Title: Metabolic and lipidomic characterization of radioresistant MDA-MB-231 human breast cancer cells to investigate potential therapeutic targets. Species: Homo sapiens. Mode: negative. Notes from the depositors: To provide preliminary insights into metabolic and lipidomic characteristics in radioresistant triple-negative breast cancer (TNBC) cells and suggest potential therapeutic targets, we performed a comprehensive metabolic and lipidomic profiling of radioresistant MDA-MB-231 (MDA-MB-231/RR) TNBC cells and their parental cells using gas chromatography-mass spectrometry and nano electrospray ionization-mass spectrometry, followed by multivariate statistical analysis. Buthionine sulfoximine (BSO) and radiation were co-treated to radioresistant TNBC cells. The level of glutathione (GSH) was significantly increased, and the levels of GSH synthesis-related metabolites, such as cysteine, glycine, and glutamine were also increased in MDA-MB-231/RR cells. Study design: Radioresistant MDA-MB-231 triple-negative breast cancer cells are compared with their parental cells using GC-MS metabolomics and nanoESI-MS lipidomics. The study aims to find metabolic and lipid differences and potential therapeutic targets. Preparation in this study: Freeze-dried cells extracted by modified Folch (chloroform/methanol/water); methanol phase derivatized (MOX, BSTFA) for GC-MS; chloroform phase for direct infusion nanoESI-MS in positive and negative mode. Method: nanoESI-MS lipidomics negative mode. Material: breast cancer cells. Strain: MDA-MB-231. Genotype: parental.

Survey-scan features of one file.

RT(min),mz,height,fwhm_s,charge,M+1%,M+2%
0.65,586.0,6.3e3,10,-,-,-
0.66,586.9,7.6e3,15,-,-,-
0.66,594.2,9.4e3,4,1,52,-
0.66,885.6,7.5e3,6,-,-,-
0.67,587.1,7.1e3,4,-,-,-
0.67,587.5,5.9e3,2,1,54,-
0.67,562.3,1.1e4,5,-,-,-
0.67,887.6,5.4e3,3,1,51,-
0.67,610.3,5.4e3,13,-,-,-
0.67,785.6,8.2e3,9,-,-,-
0.68,535.1,9.1e3,7,-,-,-
0.68,561.0,6.9e3,14,-,-,-
0.68,747.6,5.6e3,5,-,-,-
0.68,786.5,8.6e3,5,1,52,-
0.68,563.7,6.7e3,1,-,-,-
0.68,760.6,5.7e3,3,-,-,-
0.68,789.5,5.3e3,8,-,-,-
0.68,566.1,7.4e3,17,-,-,-
0.68,566.4,5.9e3,1,-,-,-
0.69,787.4,6.1e3,12,-,-,-
0.69,564.2,9.7e3,5,-,-,-
0.69,558.8,5.9e3,9,-,-,-
0.70,585.1,1.2e4,7,-,-,-
0.70,610.5,5.4e3,2,-,-,-
0.70,594.3,9.4e3,1,1,37,-
0.70,609.3,5.7e3,4,-,-,-
0.70,608.3,5.1e3,10,-,-,-
0.70,760.0,5.5e3,2,-,-,-
0.71,565.0,1.0e4,13,-,-,-
0.71,563.8,7.5e3,1,-,-,-
0.71,760.5,6.2e3,3,-,-,-
0.71,789.1,6.0e3,7,-,-,-
0.71,563.3,1.4e4,2,-,-,-
0.71,786.7,6.9e3,4,-,-,-
0.71,887.6,5.3e3,3,-,-,-
0.72,787.2,5.8e3,1,-,-,-
0.72,539.0,5.3e3,15,-,-,-
0.72,885.6,7.9e3,9,-,-,-
0.72,561.8,5.7e3,12,-,-,-
0.73,562.2,8.8e3,6,-,-,-
0.73,608.3,5.3e3,18,-,-,-
0.73,535.4,7.0e3,1,-,-,-
0.73,536.6,6.8e3,1,-,-,-
0.73,760.1,6.1e3,2,-,-,-
0.74,537.0,1.0e4,6,-,-,-
0.74,559.0,6.4e3,23,-,-,-
0.74,583.4,5.3e3,3,-,-,-
0.74,584.5,9.3e3,5,-,-,-
0.74,563.7,7.1e3,2,-,-,-
0.74,747.6,6.1e3,5,-,-,-
0.74,587.1,6.8e3,2,-,-,-
0.74,887.7,5.6e3,4,-,-,-
0.74,596.2,5.4e3,6,-,-,-
0.75,536.3,6.3e3,9,-,-,-
0.75,608.7,5.3e3,8,-,-,-
0.75,509.1,5.2e3,8,-,-,-
0.75,786.0,9.3e3,11,-,-,-
0.76,885.7,6.5e3,1,-,-,-
0.76,566.1,7.1e3,6,-,-,-
0.76,583.8,5.4e3,7,-,-,-
0.76,747.6,5.2e3,6,1,70,-
0.76,594.2,9.0e3,3,1,52,-
0.77,562.8,1.1e4,1,-,-,-
0.77,610.8,5.4e3,14,-,-,-
0.77,584.9,1.1e4,8,-,-,-
0.77,596.2,5.1e3,5,-,-,-
0.77,537.1,1.2e4,8,-,-,-
0.77,561.2,6.5e3,17,-,-,-
0.77,583.1,5.9e3,13,-,-,-
0.78,535.1,8.8e3,6,-,-,-
0.79,585.0,1.2e4,7,-,-,-
0.79,565.1,9.1e3,2,-,-,-
0.79,760.1,6.5e3,4,-,-,-
0.79,594.8,5.9e3,4,-,-,-
0.79,562.2,6.5e3,6,-,-,-
0.79,609.1,5.7e3,5,-,-,-
0.79,610.3,5.3e3,12,-,-,-
0.80,564.2,1.0e4,12,-,-,-
0.80,885.8,6.5e3,1,-,-,-
0.80,535.1,8.6e3,4,-,-,-
0.80,788.6,7.0e3,2,-,-,-
0.80,559.3,5.7e3,8,-,-,-
0.81,561.3,6.3e3,2,-,-,-
0.81,788.0,6.6e3,2,-,-,-
0.81,585.3,9.4e3,2,-,-,-
0.81,587.0,6.7e3,6,-,-,-
0.81,536.8,9.4e3,1,-,-,-
0.81,538.3,5.3e3,9,-,-,-
0.81,563.8,7.8e3,4,-,-,-
0.81,584.2,6.2e3,4,-,-,-
0.82,586.3,7.3e3,19,-,-,-
0.82,536.0,5.4e3,8,-,-,-
0.83,594.3,1.0e4,2,-,-,-
0.83,786.6,8.4e3,6,-,-,-
0.83,887.6,5.8e3,5,-,-,-
0.84,565.0,8.5e3,2,-,-,-
0.84,596.2,5.2e3,8,1,52,-
0.84,584.1,5.5e3,3,-,-,-
0.84,538.3,5.2e3,4,-,-,-
0.85,788.4,8.9e3,12,-,-,-
0.85,760.3,8.6e3,7,-,-,-
0.85,582.8,5.8e3,20,-,-,-
0.85,616.0,5.6e3,6,-,-,-
0.85,594.2,1.1e4,13,-,-,-
0.85,563.9,8.0e3,5,-,-,-
0.85,568.2,5.4e3,9,-,-,-
0.85,747.6,6.5e3,6,-,-,-
0.86,885.6,7.8e3,3,1,58,-
0.86,583.2,5.4e3,1,-,-,-
0.86,587.3,6.2e3,1,-,-,-
0.86,863.6,5.2e3,5,-,-,-
0.87,788.6,8.1e3,5,-,-,-
0.87,616.0,5.7e3,6,-,-,-
0.87,786.5,7.9e3,1,-,-,-
0.87,566.1,7.7e3,5,1,50,-
0.87,786.0,9.2e3,26,-,-,-
0.87,760.6,5.5e3,1,-,-,-
0.88,563.0,1.6e4,4,-,-,-
0.88,584.9,1.1e4,8,1,49,-
0.88,535.3,7.7e3,2,-,-,-
0.88,608.9,6.4e3,10,-,-,-
0.88,759.9,5.8e3,3,-,-,-
0.88,536.3,6.1e3,6,-,-,-
0.88,537.1,1.3e4,3,-,-,-
0.88,610.9,5.3e3,2,-,-,-
0.88,566.4,6.2e3,1,-,-,-
0.88,539.1,5.4e3,8,-,-,-
0.89,885.6,7.8e3,3,-,-,-
0.89,788.6,7.4e3,2,1,47,-
0.89,534.5,5.6e3,2,-,-,-
0.89,578.1,5.5e3,10,-,-,-
0.90,561.1,7.3e3,10,-,-,-
0.90,587.1,7.4e3,10,-,-,-
0.90,785.6,6.3e3,3,-,-,-
0.90,568.2,5.7e3,13,-,-,-
0.90,785.7,7.8e3,5,-,-,-
0.90,788.2,7.2e3,4,-,-,-
0.91,561.1,6.4e3,10,-,-,-
0.91,835.6,5.2e3,4,-,-,-
0.91,564.1,9.1e3,5,-,-,-
0.91,787.5,5.4e3,4,-,-,-
0.91,594.5,7.8e3,2,-,-,-
0.92,559.2,6.1e3,6,1,53,-
0.92,609.0,5.6e3,6,-,-,-
0.92,885.6,7.7e3,4,-,-,-
0.92,788.4,7.6e3,1,1,58,-
0.92,536.1,6.5e3,12,-,-,-
0.92,537.1,1.1e4,4,-,-,-
0.92,562.0,7.3e3,14,-,-,-
0.92,610.3,5.9e3,24,-,-,-
0.92,610.8,5.5e3,13,-,-,-
0.92,534.5,5.8e3,3,-,-,-
0.93,584.3,7.3e3,4,-,-,-
0.93,760.3,6.6e3,7,-,-,-
0.93,586.6,6.6e3,5,1,50,-
0.93,887.6,5.1e3,3,1,63,-
0.94,565.1,9.8e3,11,-,-,-
0.94,566.1,7.7e3,11,-,-,-
0.94,788.7,5.9e3,1,-,-,-
0.94,565.7,5.3e3,2,-,-,-
0.95,608.9,6.7e3,11,-,-,-
0.95,747.6,5.2e3,6,-,-,-
0.95,565.9,5.6e3,6,-,-,-
0.95,586.1,6.8e3,14,-,-,-
0.95,537.1,1.2e4,2,-,-,-
0.96,885.7,6.4e3,1,-,-,-
0.96,788.3,8.4e3,6,-,-,-
0.96,584.3,7.7e3,1,-,-,-
0.96,760.0,7.1e3,8,-,-,-
0.96,565.3,8.7e3,1,-,-,-
0.96,561.8,5.6e3,3,-,-,-
0.97,583.2,5.2e3,6,-,-,-
0.97,586.0,8.1e3,13,-,-,-
0.98,565.0,9.9e3,5,-,-,-
0.98,786.4,8.6e3,11,-,-,-
0.98,587.2,6.5e3,3,-,-,-
0.98,863.6,5.2e3,3,-,-,-
0.98,747.7,5.9e3,3,-,-,-
0.99,887.6,5.4e3,4,-,-,-
0.99,608.3,5.1e3,7,-,-,-
0.99,584.5,9.6e3,6,-,-,-
0.99,561.1,6.5e3,10,-,-,-
0.99,566.4,5.3e3,1,-,-,-
1.00,535.1,9.8e3,19,-,-,-
1.00,584.1,7.9e3,6,-,-,-
1.00,536.3,6.8e3,9,-,-,-
1.00,609.0,5.4e3,3,-,-,-
1.00,586.4,7.0e3,38,-,-,-
1.00,563.8,6.6e3,2,-,-,-
1.00,609.1,5.4e3,5,-,-,-
1.00,885.6,7.5e3,3,-,-,-
1.00,509.1,5.2e3,10,-,-,-
1.01,788.7,7.6e3,2,-,-,-
1.01,616.1,5.3e3,5,1,53,-
1.01,537.1,1.1e4,4,-,-,-
1.01,563.9,7.0e3,1,-,-,-
1.01,559.0,6.1e3,5,1,55,-
1.02,584.8,1.0e4,2,-,-,-
1.02,788.3,7.5e3,8,-,-,-
1.02,787.9,5.3e3,4,-,-,-
1.02,568.2,5.3e3,10,-,-,-
1.02,585.2,1.0e4,2,-,-,-
1.02,786.1,9.3e3,3,-,-,-
1.02,594.2,9.1e3,3,-,-,-
1.02,564.5,8.5e3,3,-,-,-
1.02,760.8,5.3e3,2,-,-,-
1.03,596.2,5.3e3,4,-,-,-
1.03,563.2,1.7e4,7,-,-,-
1.04,565.3,8.1e3,1,-,-,-
1.04,509.2,5.5e3,7,1,48,-
1.04,565.1,9.7e3,5,-,-,-
1.04,582.8,5.2e3,14,-,-,-
1.05,562.4,7.5e3,1,-,-,-
1.05,537.0,1.1e4,7,-,-,-
1.05,594.2,8.2e3,3,-,-,-
1.05,563.8,6.9e3,1,-,-,-
1.05,564.1,9.5e3,12,-,-,-
1.05,885.6,6.7e3,3,-,-,-
1.05,760.1,6.3e3,7,-,-,-
1.06,786.1,9.2e3,27,1,62,-
1.06,534.9,9.4e3,9,-,-,-
1.06,536.5,9.0e3,5,-,-,-
1.06,885.6,7.6e3,3,1,55,-
1.06,760.3,7.1e3,22,-,-,-
1.06,587.2,6.8e3,4,-,-,-
1.06,585.9,5.8e3,1,-,-,-
1.07,537.2,9.3e3,1,-,-,-
1.07,587.0,7.6e3,5,-,-,-
1.07,786.8,6.1e3,2,-,-,-
1.07,785.4,6.4e3,11,-,-,-
1.07,608.6,5.8e3,13,-,-,-
1.07,566.2,7.0e3,6,-,-,-
1.07,747.6,5.6e3,4,-,-,-
1.08,584.5,9.7e3,5,-,-,-
1.08,788.5,9.6e3,2,1,31,29
1.09,885.6,7.6e3,2,-,-,-
1.09,585.0,1.2e4,15,-,-,-
1.09,564.5,9.9e3,14,-,-,-
1.09,562.5,7.8e3,1,-,-,-
1.09,561.1,6.3e3,13,-,-,-
1.09,564.6,6.3e3,2,-,-,-
1.09,559.0,5.5e3,3,-,-,-
1.09,565.0,9.8e3,8,-,-,-
1.10,562.2,6.3e3,3,-,-,-
1.10,611.2,5.1e3,5,-,-,-
1.10,885.6,7.2e3,2,-,-,-
1.10,537.1,1.1e4,7,-,-,-
1.10,566.0,7.2e3,6,-,-,-
1.11,584.9,1.1e4,2,-,-,-
1.11,586.7,6.7e3,1,-,-,-
1.12,582.8,5.5e3,18,-,-,-
1.12,563.1,1.6e4,23,-,-,-
1.12,586.8,6.5e3,1,-,-,-
1.12,594.2,9.1e3,5,-,-,-
1.12,588.1,5.2e3,14,-,-,-
1.12,558.9,5.8e3,5,-,-,-
1.13,562.2,1.0e4,10,-,-,-
1.13,611.3,5.6e3,6,-,-,-
1.13,887.8,5.6e3,2,1,59,-
1.13,788.4,8.1e3,2,-,-,-
1.13,747.6,5.3e3,3,1,63,-
1.13,559.0,5.9e3,12,-,-,-
1.13,539.1,5.2e3,7,1,39,23
1.13,565.2,9.5e3,2,-,-,-
1.13,568.2,5.3e3,9,-,-,-
1.14,564.3,8.8e3,8,-,-,-
1.14,887.6,6.8e3,4,-,-,-
1.14,786.1,9.2e3,25,-,-,-
1.15,885.6,7.8e3,3,1,62,-
1.15,608.9,6.2e3,10,-,-,-
1.15,536.4,6.1e3,3,-,-,-
1.15,788.4,7.8e3,8,-,-,-
1.15,608.6,5.2e3,5,-,-,-
1.16,584.9,1.2e4,5,-,-,-
1.16,586.7,6.9e3,13,-,-,-
1.16,535.3,1.0e4,5,-,-,-
1.16,585.2,9.7e3,2,-,-,-
1.16,562.4,1.1e4,5,-,-,-
1.16,787.7,6.4e3,12,1,51,-
1.17,537.3,9.6e3,1,-,-,-
1.17,786.5,7.5e3,2,-,-,-
1.17,586.7,6.0e3,2,-,-,-
1.17,610.2,5.8e3,14,-,-,-
1.17,561.9,5.6e3,3,-,-,-
1.17,585.7,5.1e3,3,-,-,-
1.17,594.8,5.5e3,1,-,-,-
1.17,611.0,5.3e3,3,-,-,-
1.18,586.1,6.2e3,13,-,-,-
1.18,788.3,7.8e3,1,-,-,-
1.18,566.2,6.9e3,5,-,-,-
1.18,509.1,5.4e3,4,-,-,-
1.19,885.6,7.7e3,2,-,-,-
1.19,536.4,5.4e3,3,-,-,-
1.19,537.1,1.0e4,7,-,-,-
1.19,563.9,8.1e3,3,-,-,-
1.19,887.7,5.6e3,3,-,-,-
1.20,760.9,5.2e3,14,-,-,-
1.20,585.2,1.0e4,3,-,-,-
1.20,565.0,9.6e3,7,-,-,-
1.20,563.9,8.9e3,2,-,-,-
1.20,535.4,6.5e3,1,-,-,-
1.20,587.0,6.7e3,2,-,-,-
1.21,747.6,6.0e3,6,1,47,-
1.21,534.6,5.3e3,2,-,-,-
1.21,509.1,5.2e3,6,-,-,-
1.21,584.5,9.1e3,2,-,-,-
1.21,610.7,5.9e3,18,-,-,-
1.21,563.2,1.4e4,1,-,-,-
1.21,584.9,1.2e4,4,-,-,-
1.22,885.7,7.7e3,1,-,-,-
1.22,594.3,8.5e3,2,-,-,-
1.22,786.5,8.3e3,3,-,-,-
1.22,538.9,5.1e3,9,-,-,-
1.23,585.7,5.9e3,5,-,-,-
1.24,565.1,1.0e4,8,-,-,-
1.24,608.7,6.1e3,12,-,-,-
1.24,536.5,6.1e3,1,-,-,-
1.24,885.6,7.7e3,4,-,-,-
1.24,788.8,6.5e3,1,-,-,-
1.24,760.6,5.7e3,4,-,-,-
1.24,535.4,7.2e3,1,-,-,-
1.24,584.3,7.7e3,9,-,-,-
1.24,616.0,5.8e3,4,-,-,-
1.24,587.2,5.5e3,2,-,-,-
1.24,561.0,6.9e3,6,-,-,-
1.24,583.0,5.5e3,9,-,-,-
1.25,586.9,7.2e3,6,1,53,-
1.25,760.2,6.0e3,2,-,-,-
1.25,562.2,6.3e3,2,-,-,-
1.25,786.4,8.4e3,1,-,-,-
1.25,559.0,6.1e3,13,-,-,-
1.25,536.1,5.4e3,9,-,-,-
1.25,760.3,6.4e3,2,-,-,-
1.26,536.2,6.3e3,11,-,-,-
1.26,561.6,5.2e3,6,-,-,-
1.27,788.1,6.2e3,1,-,-,-
1.27,747.6,5.2e3,4,-,-,-
1.27,582.7,5.2e3,3,-,-,-
1.27,584.7,1.0e4,3,-,-,-
1.27,594.5,7.1e3,1,-,-,-
1.27,585.0,1.1e4,7,-,-,-
1.27,564.3,8.6e3,3,-,-,-
1.28,564.2,9.4e3,1,-,-,-
1.28,788.3,8.1e3,14,-,-,-
1.28,566.3,6.9e3,7,-,-,-
1.28,566.0,6.4e3,5,-,-,-
1.28,610.5,5.7e3,13,-,-,-
1.28,537.7,5.3e3,2,-,-,-
1.28,563.3,1.3e4,1,-,-,-
1.28,594.2,9.9e3,13,1,52,-
1.29,786.2,8.4e3,7,-,-,-
1.29,885.6,7.1e3,4,-,-,-
1.29,616.1,5.2e3,10,1,57,-
1.29,563.0,1.5e4,4,-,-,-
1.29,585.5,1.0e4,4,-,-,-
1.29,584.0,5.8e3,5,-,-,-
1.29,887.6,5.4e3,6,-,-,-
1.29,587.0,7.6e3,6,-,-,-
1.29,608.6,5.3e3,1,-,-,-
1.30,565.2,9.3e3,2,-,-,-
1.30,560.9,6.2e3,5,-,-,-
1.31,562.4,8.2e3,1,-,-,-
1.31,561.3,6.2e3,9,-,-,-
1.31,564.1,9.0e3,3,-,-,-
1.31,760.0,6.5e3,5,-,-,-
1.31,608.5,5.7e3,21,-,-,-
1.31,787.9,5.5e3,4,-,-,-
1.32,534.7,6.6e3,1,-,-,-
1.32,593.8,5.6e3,1,-,-,-
1.32,596.2,5.1e3,8,1,46,-
1.32,887.6,5.2e3,3,-,-,-
1.33,563.1,1.5e4,3,-,-,-
1.33,586.0,6.5e3,12,-,-,-
1.33,534.9,7.9e3,2,-,-,-
1.34,788.5,7.8e3,4,-,-,-
1.34,535.1,9.5e3,22,-,-,-
1.34,564.5,8.9e3,2,-,-,-
1.34,587.3,5.9e3,1,-,-,-
1.35,565.9,5.4e3,2,-,-,-
1.35,536.6,6.8e3,1,-,-,-
1.35,747.6,5.6e3,4,-,-,-
1.35,610.3,5.2e3,10,-,-,-
1.35,559.1,5.7e3,2,-,-,-
1.36,586.6,7.8e3,15,-,-,-
1.36,562.2,6.8e3,9,-,-,-
1.36,584.5,8.2e3,1,-,-,-
1.36,785.4,5.4e3,4,-,-,-
1.36,885.7,7.0e3,1,-,-,-
1.36,887.7,5.5e3,3,-,-,-
1.36,611.1,5.3e3,1,-,-,-
1.36,759.9,5.2e3,5,-,-,-
1.37,534.4,5.2e3,3,-,-,-
1.37,536.4,5.6e3,4,-,-,-
1.37,583.9,5.5e3,6,-,-,-
1.37,563.0,1.5e4,7,1,54,-
1.37,537.1,1.1e4,10,-,-,-
1.37,561.0,6.9e3,14,-,-,-
1.38,788.5,8.0e3,8,-,-,-
1.38,566.1,6.9e3,7,1,53,-
1.38,585.0,1.1e4,7,-,-,-
